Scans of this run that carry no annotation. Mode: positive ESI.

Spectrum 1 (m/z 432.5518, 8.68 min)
{"peaks": [[114.080, 42], [133.033, 1000], [415.251, 191]]}

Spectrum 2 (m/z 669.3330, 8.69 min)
{"peaks": [[181.027, 245], [189.032, 42], [245.095, 95], [283.111, 146], [313.122, 358], [314.126, 53], [369.185, 1000], [370.188, 196], [557.210, 509], [558.213, 136], [613.273, 791], [614.277, 257], [669.336, 340]]}

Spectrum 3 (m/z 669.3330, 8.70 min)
{"peaks": [[369.998, 193], [557.074, 43], [557.704, 223], [613.214, 664], [613.839, 1000]]}

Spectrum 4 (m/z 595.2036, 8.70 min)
{"peaks": [[110.869, 62], [110.883, 48], [115.052, 46], [132.987, 61], [141.904, 52], [184.074, 1000], [275.139, 149], [363.174, 101], [364.178, 141], [407.109, 83], [409.104, 77], [420.239, 58], [505.588, 54]]}

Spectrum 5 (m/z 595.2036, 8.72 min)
{"peaks": [[184.070, 195], [351.312, 114], [476.386, 161], [534.445, 149], [535.239, 341], [536.430, 162], [537.260, 590], [550.650, 120], [559.380, 144], [563.459, 175], [576.626, 751], [577.372, 1000], [578.272, 215], [585.978, 109]]}

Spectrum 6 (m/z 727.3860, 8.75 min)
{"peaks": [[427.037, 86], [437.398, 89], [439.384, 77], [550.644, 115], [624.892, 59], [645.457, 57], [667.065, 107], [669.297, 1000], [671.269, 71], [689.367, 88], [699.657, 53], [707.958, 57], [709.354, 136], [727.388, 614]]}

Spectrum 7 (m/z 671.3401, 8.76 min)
{"peaks": [[181.027, 248], [283.110, 115], [313.121, 265], [314.125, 233], [369.184, 668], [370.187, 914], [371.190, 293], [557.208, 155], [558.212, 562], [559.214, 302], [613.270, 125], [614.275, 1000], [615.277, 649], [671.340, 357]]}

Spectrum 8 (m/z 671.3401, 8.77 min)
{"peaks": [[369.232, 44], [370.211, 56], [558.207, 56], [613.623, 208], [614.325, 1000], [615.136, 361]]}

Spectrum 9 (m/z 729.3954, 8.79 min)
{"peaks": [[637.058, 111], [669.459, 169], [670.446, 216], [671.393, 1000]]}

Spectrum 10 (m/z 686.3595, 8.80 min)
{"peaks": [[353.263, 85], [380.149, 63], [430.938, 91], [496.106, 87], [556.494, 66], [583.176, 66], [612.389, 67], [626.473, 86], [628.208, 99], [630.277, 98], [641.405, 105], [643.205, 76], [668.361, 548], [669.474, 1000]]}

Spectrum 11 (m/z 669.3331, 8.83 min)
{"peaks": [[181.027, 188], [245.094, 86], [283.110, 122], [313.121, 327], [369.184, 1000], [557.207, 549], [613.271, 893], [669.334, 392]]}

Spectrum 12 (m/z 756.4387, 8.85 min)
{"peaks": [[538.286, 231], [613.322, 84], [628.198, 59], [669.304, 1000], [671.057, 204], [697.455, 75], [698.406, 107], [699.177, 77], [713.514, 300], [724.316, 58], [737.431, 61], [738.403, 190], [739.443, 190], [747.280, 120]]}

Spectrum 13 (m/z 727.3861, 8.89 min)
{"peaks": [[448.251, 73], [456.302, 68], [499.407, 106], [529.233, 75], [540.374, 70], [569.514, 97], [592.613, 78], [665.457, 110], [669.397, 1000], [674.519, 85], [689.406, 103], [695.670, 103], [709.482, 226], [727.389, 219]]}

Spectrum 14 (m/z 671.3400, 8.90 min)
{"peaks": [[181.026, 209], [283.110, 95], [313.121, 198], [314.124, 215], [315.126, 103], [369.184, 501], [370.187, 756], [371.189, 446], [557.208, 84], [558.212, 429], [559.214, 494], [614.274, 531], [615.276, 1000], [671.337, 535]]}

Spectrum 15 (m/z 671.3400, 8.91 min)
{"peaks": [[559.254, 50], [593.378, 63], [613.410, 51], [614.355, 416], [615.310, 1000]]}

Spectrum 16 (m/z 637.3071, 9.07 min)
{"peaks": [[165.032, 77], [241.064, 45], [297.126, 73], [337.025, 87], [353.189, 592], [393.088, 208], [469.118, 55], [525.176, 425], [525.244, 79], [581.236, 1000]]}

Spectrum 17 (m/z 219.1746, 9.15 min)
{"peaks": [[109.125, 70], [123.147, 245], [133.113, 75], [149.198, 119], [159.078, 373], [160.059, 55], [161.056, 131], [171.100, 52], [177.199, 391], [191.208, 309], [201.202, 717], [202.082, 41], [203.203, 1000], [204.036, 61]]}

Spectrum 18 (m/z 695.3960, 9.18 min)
{"peaks": [[581.280, 126], [637.343, 1000], [695.396, 618]]}

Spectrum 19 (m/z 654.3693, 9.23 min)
{"peaks": [[569.074, 57], [594.277, 81], [596.176, 40], [598.374, 70], [636.337, 126], [637.336, 1000], [654.370, 248]]}

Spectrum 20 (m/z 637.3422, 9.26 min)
{"peaks": [[165.032, 140], [241.063, 74], [297.126, 124], [337.025, 45], [353.189, 1000], [393.088, 99], [525.167, 165], [525.231, 183], [581.219, 306], [581.293, 711], [637.345, 954]]}

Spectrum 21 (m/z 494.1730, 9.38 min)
{"peaks": [[409.148, 127], [431.188, 130], [433.426, 188], [434.299, 193], [435.275, 213], [436.303, 106], [445.088, 152], [449.377, 121], [458.245, 119], [459.311, 101], [462.353, 93], [475.353, 541], [476.321, 936], [477.260, 1000]]}

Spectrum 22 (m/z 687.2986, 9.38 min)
{"peaks": [[198.993, 194], [331.087, 236], [387.150, 653], [519.111, 146], [575.174, 787], [631.237, 1000], [687.299, 219]]}

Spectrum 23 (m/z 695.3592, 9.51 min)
{"peaks": [[184.093, 1000], [185.019, 110], [591.444, 81], [610.151, 114], [635.338, 111], [636.789, 176], [637.534, 182], [651.284, 92], [657.103, 95], [659.332, 89], [663.428, 111], [677.473, 346], [678.372, 105], [686.787, 128]]}

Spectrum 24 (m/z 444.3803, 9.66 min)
{"peaks": [[342.254, 1000], [427.269, 159]]}

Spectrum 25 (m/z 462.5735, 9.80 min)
{"peaks": [[143.029, 263], [145.047, 639], [402.388, 50], [430.510, 521], [444.537, 192], [445.465, 1000]]}

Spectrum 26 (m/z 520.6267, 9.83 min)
{"peaks": [[237.258, 50], [446.372, 74], [461.160, 809], [462.391, 771], [463.251, 106], [475.317, 47], [478.257, 59], [484.367, 80], [485.285, 91], [488.463, 194], [492.426, 48], [502.443, 256], [503.292, 1000], [512.011, 400]]}

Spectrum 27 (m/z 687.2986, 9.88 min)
{"peaks": [[198.993, 271], [331.088, 299], [387.151, 776], [388.154, 111], [389.148, 44], [519.113, 167], [575.176, 836], [576.179, 176], [577.173, 54], [631.238, 1000], [632.242, 252], [633.237, 73], [687.302, 228]]}

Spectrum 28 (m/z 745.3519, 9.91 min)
{"peaks": [[133.086, 104], [184.074, 124], [279.723, 59], [360.063, 53], [376.348, 60], [406.101, 79], [476.361, 55], [497.744, 53], [575.161, 116], [631.238, 521], [636.270, 57], [639.222, 71], [687.299, 1000], [745.348, 339]]}

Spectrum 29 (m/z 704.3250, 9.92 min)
{"peaks": [[686.676, 101], [687.350, 1000], [695.358, 469], [696.098, 141]]}

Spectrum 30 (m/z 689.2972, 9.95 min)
{"peaks": [[198.993, 72], [200.990, 161], [331.087, 56], [333.084, 201], [387.150, 115], [388.154, 152], [389.147, 565], [521.109, 143], [575.176, 54], [576.178, 219], [577.172, 759], [632.241, 252], [633.235, 1000], [689.299, 227]]}

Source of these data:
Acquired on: LTQ Velos ETD
Preparation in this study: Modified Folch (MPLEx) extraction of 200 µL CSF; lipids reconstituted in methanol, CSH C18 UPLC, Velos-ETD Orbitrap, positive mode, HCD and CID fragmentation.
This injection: run type: pooled QC; method: lipidomics LC-MS/MS positive mode
Data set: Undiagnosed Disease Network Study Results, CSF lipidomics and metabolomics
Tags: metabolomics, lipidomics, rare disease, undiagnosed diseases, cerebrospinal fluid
